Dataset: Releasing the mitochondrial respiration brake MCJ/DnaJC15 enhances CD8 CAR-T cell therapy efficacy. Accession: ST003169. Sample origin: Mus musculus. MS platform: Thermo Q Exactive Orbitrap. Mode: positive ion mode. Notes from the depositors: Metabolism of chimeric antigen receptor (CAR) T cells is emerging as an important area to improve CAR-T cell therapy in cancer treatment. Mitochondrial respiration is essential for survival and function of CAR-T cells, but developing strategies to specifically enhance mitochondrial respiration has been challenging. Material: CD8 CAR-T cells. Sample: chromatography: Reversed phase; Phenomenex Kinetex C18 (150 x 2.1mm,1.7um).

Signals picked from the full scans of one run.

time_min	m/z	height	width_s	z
2.85	130.159	3.3e5	10	-
2.85	545.876	5.1e4	4	2
2.86	523.863	8.6e4	3	1
2.86	89.619	8.0e4	5	-
2.86	782.617	7.7e4	29	1
2.86	554.176	6.1e4	3	-
2.86	796.078	4.6e4	28	-
2.86	202.078	1.0e6	3	-
2.86	521.385	3.3e5	3	2
2.86	692.619	4.2e4	78	-
2.87	499.372	4.5e5	3	2
2.87	89.843	4.5e4	4	-
2.87	501.849	1.1e5	3	2
2.89	477.358	5.4e5	3	2
2.89	479.836	1.6e5	3	2
2.89	83.061	6.7e5	1	-
2.89	113.071	5.4e5	2	-
2.89	99.055	5.4e5	1	-
2.89	124.087	4.6e5	1	-
2.89	111.092	2.0e5	1	-
2.89	163.098	1.3e5	2	-
2.89	101.071	1.3e5	2	-
2.89	113.108	1.2e5	1	-
2.89	153.113	8.0e4	2	-
2.89	95.061	7.8e4	2	-
2.89	108.068	5.7e4	28	-
2.89	70.065	5.5e4	2	-
2.89	167.129	4.6e4	2	-
2.89	109.076	4.2e4	2	-
2.89	89.843	4.0e4	4	-
2.89	179.093	3.9e4	2	-
2.90	455.345	4.6e5	3	2
2.90	80.037	3.6e5	92	-
2.90	457.823	1.9e5	3	-
2.90	102.128	5.3e5	2	-
2.91	110.020	1.1e6	8	-
2.91	202.078	1.1e6	2	-
2.91	892.657	5.9e4	3	-
2.91	848.631	1.5e5	3	1
2.91	435.810	1.2e5	3	2
2.91	458.325	8.8e4	3	2
2.91	433.332	4.4e4	3	-
2.93	99.055	2.7e5	1	-
2.93	804.603	2.1e5	3	1
2.93	83.060	2.7e5	2	-
2.93	124.087	2.4e5	1	-
2.93	163.098	8.5e4	2	-
2.93	111.092	8.0e4	2	-
2.93	765.534	4.7e4	3	-
2.94	256.264	1.2e5	3	1
2.95	101.071	7.0e4	1	-
2.97	113.071	6.1e5	1	-
2.97	83.061	4.6e5	2	-
2.97	99.055	4.6e5	1	-
2.97	124.087	3.9e5	1	-
2.97	111.092	1.5e5	4	-
2.97	113.108	1.2e5	1	-
2.97	282.279	5.5e4	9	-
2.97	74.096	1.4e6	6	-
2.97	672.526	6.3e5	3	1
2.97	102.128	5.5e5	18	-
2.97	716.552	4.6e5	3	1
2.97	360.363	1.1e5	7	-
2.97	677.481	7.6e4	3	1
2.97	721.508	6.6e4	3	1
2.97	89.619	5.9e4	2	-
2.97	660.471	4.5e4	4	1
2.98	130.159	3.6e5	8	-
2.98	638.458	5.4e4	3	2
2.98	83.061	5.3e5	1	-
2.98	99.055	5.0e5	1	-
2.98	124.087	4.3e5	1	-
2.98	123.079	1.4e5	3	-
2.98	101.071	7.1e4	2	-
2.98	95.061	7.1e4	2	-
2.98	107.061	4.2e4	5	-
2.99	628.500	8.0e5	4	1
2.99	633.455	1.0e5	3	-
2.99	430.389	1.0e5	8	-
2.99	69.834	4.0e4	3	-
3.00	616.445	8.3e4	3	-
3.01	584.474	8.0e5	3	1
3.01	594.432	1.3e5	3	1
3.01	589.429	1.1e5	3	1
3.02	616.947	6.1e4	3	2
3.02	392.373	5.9e4	4	1
3.02	74.096	1.3e6	5	-
3.02	364.342	1.5e5	8	1
3.02	174.128	1.5e5	104	-
3.02	540.447	8.4e5	3	1
3.02	86.953	4.9e5	10	-
3.02	572.419	2.2e5	4	2
3.02	545.403	1.2e5	3	1
3.02	594.934	9.4e4	3	2
3.02	369.298	8.3e4	8	1
3.02	574.897	5.0e4	4	2
3.02	89.843	4.1e4	6	-
3.03	202.078	1.0e6	16	-
3.03	496.421	5.7e5	4	1
3.03	501.376	1.4e5	4	1
3.04	99.055	5.4e5	1	-
3.04	124.087	4.7e5	1	-
3.04	83.061	4.4e5	1	-
3.04	111.092	1.4e5	1	-
3.04	101.071	9.0e4	1	-
3.04	153.113	6.7e4	2	-
3.04	553.385	4.4e4	3	-
3.05	452.395	4.2e5	4	-
3.05	550.406	3.1e5	4	2
3.05	110.522	7.4e4	6	-
3.05	552.883	6.5e4	3	1
3.05	480.426	5.3e4	4	1
3.06	457.350	1.7e5	4	1
3.06	110.020	8.5e5	9	-
3.07	528.393	4.3e5	3	2
3.07	408.368	2.8e5	3	1
3.07	83.061	2.5e5	1	-
3.07	99.055	2.4e5	1	-
3.07	124.087	2.4e5	1	-
3.07	413.324	1.2e5	4	1
3.07	530.870	1.1e5	3	2
3.07	453.398	1.0e5	4	1
3.07	111.092	7.3e4	1	-
3.07	391.342	6.0e4	3	-
3.07	506.379	5.5e5	3	2
3.07	87.064	2.3e5	8	-
3.07	509.359	8.3e4	3	2
3.07	436.400	5.0e4	3	1
3.07	347.316	4.9e4	3	-
3.09	484.366	6.4e5	3	2
3.09	124.087	2.7e5	2	-
3.09	99.055	2.6e5	2	-
3.09	83.061	2.3e5	2	-
3.09	508.857	1.5e5	3	1
3.09	486.844	1.7e5	3	2
3.10	85.076	3.4e5	3	-
3.10	111.092	1.0e5	2	-
3.11	101.071	4.9e4	2	-
3.11	485.369	9.0e4	4	-
3.11	464.831	2.2e5	3	2
3.12	462.353	5.5e5	3	2
3.12	906.673	6.8e4	4	-
3.12	89.619	4.9e4	4	-
3.12	74.096	1.2e6	10	-
3.12	863.650	7.9e4	3	1
3.12	440.340	6.7e4	2	2
3.13	442.818	1.3e5	3	2
3.13	522.437	7.9e4	3	1
3.14	862.647	1.6e5	4	-
3.14	400.379	6.4e4	10	1
3.15	83.061	6.5e5	1	-
3.15	99.055	4.3e5	1	-
3.15	124.087	4.0e5	1	-
3.15	818.620	2.6e5	4	1
3.15	97.076	1.6e5	1	-
3.15	111.092	1.5e5	1	-
3.15	101.071	1.2e5	1	-
3.15	153.113	7.7e4	2	-
3.15	823.576	5.0e4	3	1
3.15	86.953	4.0e5	1	-
3.15	779.549	5.5e4	4	-
3.16	774.594	3.5e5	4	1
3.16	99.055	2.2e5	1	-
3.16	83.061	2.2e5	1	-
3.16	124.087	2.1e5	1	-
3.16	101.071	5.1e4	1	-
3.18	89.619	4.0e4	6	-
3.18	110.020	7.4e5	1	-
3.18	730.568	4.9e5	4	1
3.18	86.953	3.6e5	2	-
3.18	735.524	6.1e4	3	-
3.19	202.078	1.0e6	2	-
3.20	182.985	2.4e5	10	-
3.20	85.076	5.0e5	2	-
3.20	686.542	5.8e5	4	1
3.20	691.497	7.7e4	4	1
3.21	113.071	5.9e5	2	1
3.21	124.087	4.6e5	1	1
3.21	140.082	1.6e5	1	-
3.21	138.103	4.4e4	5	-
3.21	83.061	4.9e5	2	-
3.21	99.056	4.2e5	1	-
3.21	111.092	1.4e5	1	-
3.21	97.076	1.1e5	3	-
3.21	101.071	8.1e4	2	-
3.21	84.081	4.3e4	12	-
3.22	642.516	7.0e5	4	1
3.22	647.471	8.6e4	4	-
3.23	110.020	9.4e5	3	-
3.23	86.953	3.5e5	4	-
3.23	645.466	3.9e4	3	2
3.24	598.489	7.7e5	4	1
3.24	603.445	9.2e4	4	1
3.24	66.499	4.0e4	4	-
3.24	601.440	4.6e4	4	2
3.25	102.128	5.3e5	5	-
3.25	144.982	8.8e5	1	-
3.25	554.463	7.1e5	4	1
3.27	579.427	4.8e4	3	2
3.27	556.469	4.2e4	4	-
3.27	110.020	1.1e6	3	-
3.27	510.437	5.7e5	4	1
3.27	86.953	3.5e5	2	-
3.27	87.064	1.7e5	3	-
3.27	515.392	1.5e5	4	1
3.27	559.418	1.1e5	4	1
3.27	628.195	4.1e4	4	-
3.28	182.985	3.1e5	10	-
3.29	112.087	1.5e5	4	-
3.29	114.103	5.6e4	4	-
3.29	557.414	4.9e4	4	1
3.29	85.076	1.0e6	2	1
3.29	87.092	3.9e5	3	-
3.29	128.118	3.5e5	3	1
3.29	126.103	2.4e5	3	-
3.29	163.098	2.0e5	2	-
3.29	97.076	1.8e5	2	-
3.29	153.114	1.6e5	1	-
3.29	110.071	1.4e5	3	-
3.29	101.071	1.4e5	2	-
3.29	113.108	1.2e5	4	-
3.29	167.129	9.4e4	1	-
3.29	122.071	8.7e4	3	-
3.29	99.092	8.7e4	4	-
3.29	155.129	7.4e4	1	-
3.29	95.061	7.0e4	2	-
3.29	165.113	6.7e4	1	-
3.29	140.118	6.5e4	3	-
3.29	161.082	6.0e4	6	-
3.29	169.145	5.3e4	5	-
3.29	149.082	5.3e4	1	-
3.29	151.098	5.0e4	6	-
3.29	152.118	5.0e4	2	-
3.29	101.108	4.8e4	5	-
3.29	194.140	4.4e4	4	-
3.29	176.106	4.4e4	3	-
3.29	148.087	3.8e4	3	-
3.30	466.410	4.0e5	4	1
3.30	494.442	5.8e4	4	1
3.30	538.468	5.0e4	4	-
3.30	110.020	9.2e5	2	-
3.30	471.366	1.8e5	4	1
3.31	113.071	6.1e5	2	-
3.31	83.061	6.0e5	2	1
3.31	99.055	5.9e5	2	-
3.31	124.087	5.9e5	2	-
3.31	111.092	2.0e5	2	-
3.31	123.079	1.8e5	2	-
3.31	140.082	1.7e5	3	-
3.31	138.103	7.9e4	3	-
3.31	101.035	7.3e4	3	-
3.31	136.087	6.2e4	3	-
3.31	107.061	5.7e4	2	-
3.31	535.400	5.5e4	4	-
3.31	98.071	5.4e4	3	-
3.31	70.065	4.9e4	3	-
3.31	96.068	4.3e4	8	-
3.31	109.076	4.3e4	3	-
3.31	782.521	4.2e4	4	-
3.31	138.066	3.8e4	3	-
3.31	74.097	1.1e6	4	-
3.32	427.339	1.1e5	4	1
3.32	144.982	9.7e5	6	-
3.32	86.953	3.5e5	4	-
3.32	110.522	1.0e5	29	-
3.32	423.388	6.0e4	4	-
3.32	450.415	4.7e4	4	-
3.33	74.096	1.1e6	2	-
3.33	570.421	5.1e4	4	2
3.33	422.384	2.5e5	4	-
3.33	83.061	1.9e5	1	-
3.33	124.087	1.7e5	1	-
3.33	87.064	1.7e5	4	-
3.33	99.055	1.6e5	1	-
3.33	513.387	4.5e4	4	2
3.33	406.389	3.9e4	4	1
3.34	378.358	9.8e4	4	1
3.34	385.347	8.5e4	8	1
3.34	592.435	4.6e4	4	-
3.34	369.384	4.1e4	19	-
3.34	383.313	5.4e4	4	-
3.34	491.374	4.1e4	4	2
3.35	99.055	8.3e5	1	-
3.35	83.061	8.1e5	1	-
3.35	124.087	7.3e5	1	-
3.35	113.071	6.7e5	2	1
3.35	123.079	2.5e5	1	-
3.35	111.092	2.3e5	2	-
3.35	163.098	2.2e5	2	-
3.35	97.076	2.2e5	2	-
3.35	110.071	1.8e5	2	-
3.35	101.071	1.6e5	1	-
3.35	95.061	1.2e5	1	-
3.35	153.113	1.2e5	2	-
3.35	179.093	7.5e4	2	-
3.35	107.061	6.5e4	1	-
3.35	151.098	6.2e4	2	-
3.35	149.082	5.0e4	2	-
3.35	120.056	4.6e4	2	-
3.36	74.096	1.0e6	3	-
3.36	548.408	6.8e4	4	-
3.37	526.897	4.0e4	4	-
3.38	526.395	7.7e4	4	1
3.38	83.061	3.2e5	1	-
3.38	124.087	2.2e5	1	-
3.39	130.159	3.9e5	26	-
3.40	182.985	2.8e5	2	1
3.40	504.884	4.1e4	3	2
3.40	86.953	3.6e5	5	-
3.40	87.064	1.8e5	2	-
3.41	99.055	4.3e5	1	-
3.41	83.061	2.8e5	1	-
3.41	85.076	5.0e5	3	-
3.41	124.087	3.0e5	1	-
3.41	123.079	1.2e5	2	-
3.41	140.082	1.1e5	4	-
3.41	97.076	8.4e4	1	-
3.42	74.096	9.8e5	1	-
3.42	504.382	7.3e4	4	-
3.42	482.369	4.6e4	4	2
3.42	182.985	2.5e5	2	-
3.43	144.982	1.1e6	7	-
3.43	97.076	1.3e5	2	-
3.43	122.071	6.5e4	4	-
3.43	136.087	4.2e4	4	-
3.45	85.076	6.1e5	2	-
3.45	113.071	4.1e5	3	-
3.45	83.061	3.8e5	2	-
3.45	99.055	3.6e5	1	-
3.45	87.092	3.1e5	2	-
3.45	128.118	2.8e5	2	-
3.45	124.087	2.6e5	2	-
3.45	126.103	2.0e5	2	-
3.45	111.092	1.7e5	1	-
3.45	112.087	1.2e5	2	-
3.45	110.071	1.0e5	2	-
3.45	153.113	1.0e5	2	-
3.45	101.071	7.6e4	1	-
3.45	99.092	6.4e4	4	-
3.45	95.061	6.0e4	2	-
3.45	138.103	5.8e4	4	-
3.45	140.118	5.3e4	4	-
3.45	125.107	4.9e4	4	-
3.45	151.098	4.6e4	3	-
3.45	114.103	4.5e4	4	-
3.45	107.061	4.3e4	4	-
3.45	101.108	4.3e4	4	-
3.45	149.082	4.0e4	3	-
3.45	152.118	3.9e4	3	-
3.46	87.064	1.5e5	2	-
3.47	86.953	3.5e5	1	-
3.47	537.166	1.3e5	12	-
3.48	74.096	9.9e5	2	-
3.48	182.985	2.8e5	13	-
3.48	99.055	5.1e5	1	-
3.48	83.061	4.2e5	1	-
3.48	124.087	3.3e5	1	-
3.48	111.092	1.6e5	1	-
3.48	97.076	1.2e5	1	-
3.48	155.129	5.9e4	1	-
3.48	107.061	5.7e4	1	-
3.48	101.071	5.4e4	1	-
3.48	154.134	3.9e4	1	-
3.48	169.145	3.8e4	4	-
3.49	86.953	3.6e5	3	-
3.49	536.166	3.2e5	12	-
3.49	87.064	1.8e5	2	-
3.50	202.078	1.0e6	7	-
3.50	74.096	1.1e6	2	-
3.50	538.162	7.7e4	12	-
3.51	110.020	7.8e5	2	-
3.51	85.076	6.3e5	2	-
3.51	99.055	4.3e5	1	-
3.51	83.061	4.3e5	1	-
3.51	130.159	4.1e5	9	-
3.51	124.087	4.0e5	1	-
3.51	111.092	1.5e5	1	-
3.51	101.071	7.2e4	1	-
3.51	87.064	1.6e5	4	-
3.52	74.096	1.0e6	1	-
3.53	83.061	5.2e5	1	-
3.53	128.118	3.7e5	2	-
3.53	126.103	2.8e5	2	-
3.53	111.092	2.5e5	1	-
3.53	123.079	2.3e5	1	-
3.53	97.076	2.0e5	2	-
3.53	140.082	1.9e5	2	-
3.53	110.071	1.3e5	2	-
3.53	101.071	1.2e5	1	-
3.53	99.092	1.2e5	2	-
3.53	122.071	1.1e5	2	-
3.53	140.118	8.2e4	2	-
3.53	114.103	8.0e4	3	-
3.53	95.061	7.9e4	2	-
3.53	136.087	7.0e4	5	-
3.53	125.107	6.0e4	2	-
3.53	107.061	5.6e4	2	-
3.53	101.108	5.5e4	2	-
3.53	101.035	5.4e4	2	-
3.53	98.071	5.2e4	2	-
